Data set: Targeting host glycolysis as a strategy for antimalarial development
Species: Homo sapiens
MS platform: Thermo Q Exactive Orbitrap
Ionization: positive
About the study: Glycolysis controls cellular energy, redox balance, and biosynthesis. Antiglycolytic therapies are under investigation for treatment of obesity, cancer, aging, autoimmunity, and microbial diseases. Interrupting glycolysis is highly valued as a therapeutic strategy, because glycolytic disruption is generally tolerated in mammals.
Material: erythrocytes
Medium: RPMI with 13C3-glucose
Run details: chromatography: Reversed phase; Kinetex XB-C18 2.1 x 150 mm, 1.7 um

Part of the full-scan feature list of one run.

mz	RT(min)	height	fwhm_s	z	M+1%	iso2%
192.160	1.21	3.7e6	4	1	10	-
70.066	1.21	2.7e6	3	-	-	-
184.090	1.21	1.2e6	4	-	-	-
188.128	1.21	1.0e6	3	-	-	-
242.079	1.21	9.8e5	2	-	-	-
172.133	1.21	7.2e5	3	-	-	-
214.141	1.21	5.3e5	3	-	-	-
132.102	1.22	1.4e8	3	-	-	-
101.004	1.22	1.3e8	6	1	2	5
86.097	1.22	4.0e7	3	1	6	-
123.056	1.22	3.6e7	3	1	6	-
116.977	1.22	2.9e7	4	1	2	8
80.021	1.22	2.3e7	2	-	-	-
241.155	1.22	1.5e7	2	-	-	-
230.096	1.22	1.4e7	2	1	9	-
144.102	1.22	1.3e7	3	1	8	-
150.058	1.22	1.3e7	2	-	-	-
179.017	1.22	1.0e7	4	-	-	-
182.058	1.22	8.4e6	2	-	-	-
72.082	1.22	8.3e6	2	-	-	-
229.155	1.22	8.1e6	2	-	-	-
218.139	1.22	6.6e6	2	-	-	-
375.224	1.22	6.3e6	2	1	17	-
136.076	1.22	5.4e6	2	-	-	-
249.243	1.22	4.5e6	2	2	20	-
779.428	1.22	3.8e6	2	-	-	-
153.139	1.22	3.8e6	2	-	-	-
165.055	1.22	3.0e6	2	-	-	-
210.116	1.22	3.0e6	2	-	-	-
133.032	1.22	2.9e6	2	-	-	-
857.370	1.22	2.9e6	2	-	-	-
857.571	1.22	2.5e6	2	-	-	-
186.106	1.22	2.4e6	2	-	-	-
314.011	1.22	2.3e6	2	-	-	-
186.113	1.22	2.3e6	3	-	-	-
262.129	1.22	2.2e6	2	-	-	-
406.128	1.22	2.1e6	2	-	-	-
319.304	1.22	1.8e6	2	-	-	-
319.505	1.22	1.7e6	2	-	-	-
314.155	1.22	1.5e6	2	-	-	-
411.587	1.22	1.4e6	4	-	-	-
285.610	1.22	1.3e6	2	-	-	-
134.027	1.22	1.3e6	2	-	-	-
104.053	1.22	1.2e6	2	-	-	-
319.706	1.22	1.2e6	2	-	-	-
183.085	1.22	1.1e6	2	-	-	-
464.767	1.22	1.0e6	2	-	-	-
147.044	1.22	1.0e6	2	-	-	-
294.872	1.22	1.0e6	2	-	-	-
181.013	1.22	1.0e6	3	-	-	-
322.503	1.22	9.0e5	2	-	-	-
331.989	1.22	8.9e5	2	-	-	-
175.108	1.22	7.9e5	2	-	-	-
370.176	1.22	7.6e5	3	-	-	-
861.135	1.22	7.5e5	2	-	-	-
857.070	1.22	7.0e5	3	-	-	-
174.149	1.22	6.0e5	2	-	-	-
161.092	1.22	4.3e5	3	-	-	-
366.179	1.23	3.9e7	2	-	-	-
366.012	1.23	2.6e7	2	3	102	-
439.213	1.23	2.5e7	3	-	-	-
414.215	1.23	2.2e7	6	1	26	7
439.414	1.23	2.0e7	3	-	-	-
439.013	1.23	1.6e7	2	1	5	-
366.513	1.23	1.2e7	2	-	-	-
439.614	1.23	9.0e6	3	-	-	-
137.046	1.23	6.0e6	2	-	-	-
166.086	1.23	4.9e6	5	1	10	-
779.610	1.23	4.7e6	3	-	-	-
779.701	1.23	4.1e6	2	-	-	-
714.643	1.23	4.1e6	2	-	-	-
714.727	1.23	3.9e6	3	-	-	-
439.815	1.23	3.6e6	3	-	-	-
714.810	1.23	3.6e6	3	-	-	-
379.181	1.23	3.5e6	2	-	-	-
779.519	1.23	3.4e6	2	-	-	-
372.094	1.23	3.3e6	3	-	-	-
371.843	1.23	3.1e6	2	2	60	-
379.348	1.23	3.1e6	2	-	-	-
714.559	1.23	3.0e6	3	3	93	-
857.269	1.23	2.8e6	2	-	-	-
411.386	1.23	2.8e6	2	-	-	-
857.471	1.23	2.7e6	2	-	-	-
548.765	1.23	2.6e6	2	2	37	-
364.087	1.23	2.5e6	2	-	-	-
379.014	1.23	2.4e6	2	2	44	-
549.015	1.23	2.2e6	2	-	-	-
313.868	1.23	2.1e6	2	-	-	-
779.337	1.23	2.1e6	2	-	-	-
714.977	1.23	2.0e6	2	-	-	-
363.836	1.23	2.0e6	3	-	-	-
291.271	1.23	1.9e6	2	-	-	-
411.186	1.23	1.8e6	2	-	-	-
368.339	1.23	1.8e6	2	2	36	-
857.169	1.23	1.6e6	2	-	-	-
297.877	1.23	1.6e6	2	-	-	-
548.514	1.23	1.5e6	2	-	-	-
714.476	1.23	1.4e6	3	-	-	-
294.275	1.23	1.4e6	3	-	-	-
779.792	1.23	1.3e6	3	-	-	-
368.590	1.23	1.3e6	2	-	-	-
507.354	1.23	1.3e6	2	-	-	-
213.142	1.23	1.3e6	6	-	-	-
142.030	1.23	1.2e6	3	-	-	-
731.016	1.23	1.2e6	2	3	153	-
246.091	1.23	1.2e6	3	-	-	-
343.157	1.23	1.2e6	2	-	-	-
779.972	1.23	1.2e6	4	-	-	-
342.990	1.23	1.1e6	5	-	-	-
297.676	1.23	1.1e6	3	-	-	-
779.884	1.23	1.0e6	2	-	-	-
715.060	1.23	1.0e6	2	-	-	-
366.848	1.23	9.8e5	2	-	-	-
368.086	1.23	9.7e5	3	-	-	-
367.836	1.23	9.4e5	3	-	-	-
300.278	1.23	9.1e5	4	-	-	-
294.074	1.23	8.2e5	3	-	-	-
465.018	1.23	7.9e5	3	-	-	-
773.492	1.23	7.5e5	5	1	62	-
367.589	1.23	7.3e5	4	-	-	-
149.526	1.23	6.8e5	2	-	-	-
659.824	1.23	6.5e5	4	-	-	-
295.073	1.23	6.5e5	3	-	-	-
416.788	1.23	6.3e5	3	-	-	-
659.901	1.23	6.3e5	5	-	-	-
121.084	1.23	5.6e5	2	-	-	-
714.390	1.23	5.6e5	3	-	-	-
161.027	1.23	4.8e5	4	-	-	-
277.105	1.23	3.0e5	4	-	-	-
79.022	1.24	3.5e9	4	-	-	-
789.467	1.24	4.9e6	5	1	53	20
398.241	1.24	3.0e6	6	1	25	-
225.010	1.24	1.2e6	11	-	-	-
102.003	1.24	9.5e5	6	-	-	-
157.035	1.25	1.9e8	16	1	5	9
81.018	1.25	1.8e8	4	-	-	-
120.048	1.25	2.1e6	11	-	-	-
261.110	1.25	1.3e6	5	-	-	-
138.018	1.25	1.0e6	10	-	-	-
80.021	1.26	3.2e7	3	-	-	-
376.259	1.26	1.1e7	6	1	21	-
130.050	1.26	8.7e6	6	-	-	-
188.071	1.26	8.3e6	6	1	12	-
205.097	1.26	4.1e6	6	1	15	-
158.035	1.26	3.5e6	15	-	-	-
473.120	1.26	1.9e6	7	-	-	-
386.159	1.26	6.6e5	3	-	-	-
223.972	1.26	6.4e5	4	-	-	-
523.313	1.26	5.8e5	3	-	-	-
148.060	1.27	2.6e7	6	1	6	-
134.045	1.27	2.4e7	5	1	5	-
137.002	1.27	1.0e7	4	-	-	-
393.286	1.27	4.0e6	6	1	17	-
102.055	1.27	1.8e6	6	-	-	-
146.060	1.27	6.0e5	5	-	-	-
83.022	1.27	5.8e5	21	-	-	-
252.108	1.27	4.6e5	4	-	-	-
231.170	1.27	3.5e5	5	-	-	-
186.016	1.27	3.4e5	5	-	-	-
79.022	1.28	3.9e9	2	1	2	-
88.040	1.28	3.7e6	5	-	-	-
247.144	1.28	3.0e6	4	1	13	-
116.035	1.28	2.4e6	6	-	-	-
157.028	1.28	1.4e6	16	-	-	-
285.100	1.28	1.3e6	11	-	-	-
209.957	1.28	1.1e6	5	-	-	-
74.025	1.28	1.1e6	6	-	-	-
137.503	1.28	7.3e5	3	-	-	-
511.075	1.28	5.4e5	4	-	-	-
509.296	1.28	4.8e5	3	-	-	-
144.081	1.28	3.8e5	3	-	-	-
129.013	1.29	9.7e5	4	-	-	-
79.022	1.30	3.5e9	4	1	2	-
146.986	1.30	1.5e6	4	-	-	-
225.030	1.30	1.5e6	7	-	-	-
258.955	1.30	1.3e6	12	-	-	-
83.017	1.30	9.7e5	21	-	-	-
164.967	1.30	7.3e5	11	-	-	-
137.503	1.30	5.8e5	3	-	-	-
127.979	1.30	5.0e5	3	-	-	-
343.992	1.30	4.3e5	5	-	-	-
157.030	1.31	1.0e6	12	-	-	-
265.978	1.31	9.4e5	9	-	-	-
279.994	1.31	5.4e5	6	-	-	-
314.154	1.31	5.0e5	4	-	-	-
371.039	1.31	4.5e5	4	-	-	-
217.044	1.31	3.1e5	7	-	-	-
191.978	1.32	1.6e6	11	-	-	-
149.023	1.32	1.1e6	4	-	-	-
188.027	1.32	6.2e5	6	-	-	-
154.990	1.32	6.2e5	7	-	-	-
168.020	1.32	5.4e5	9	-	-	-
192.962	1.32	5.3e5	9	-	-	-
427.095	1.32	4.6e5	6	-	-	-
157.046	1.32	4.1e5	6	-	-	-
157.084	1.32	3.5e5	4	-	-	-
193.983	1.32	3.1e5	6	-	-	-
146.007	1.33	3.0e6	16	-	-	-
165.501	1.33	2.5e6	9	-	-	-
157.515	1.33	1.7e6	14	-	-	-
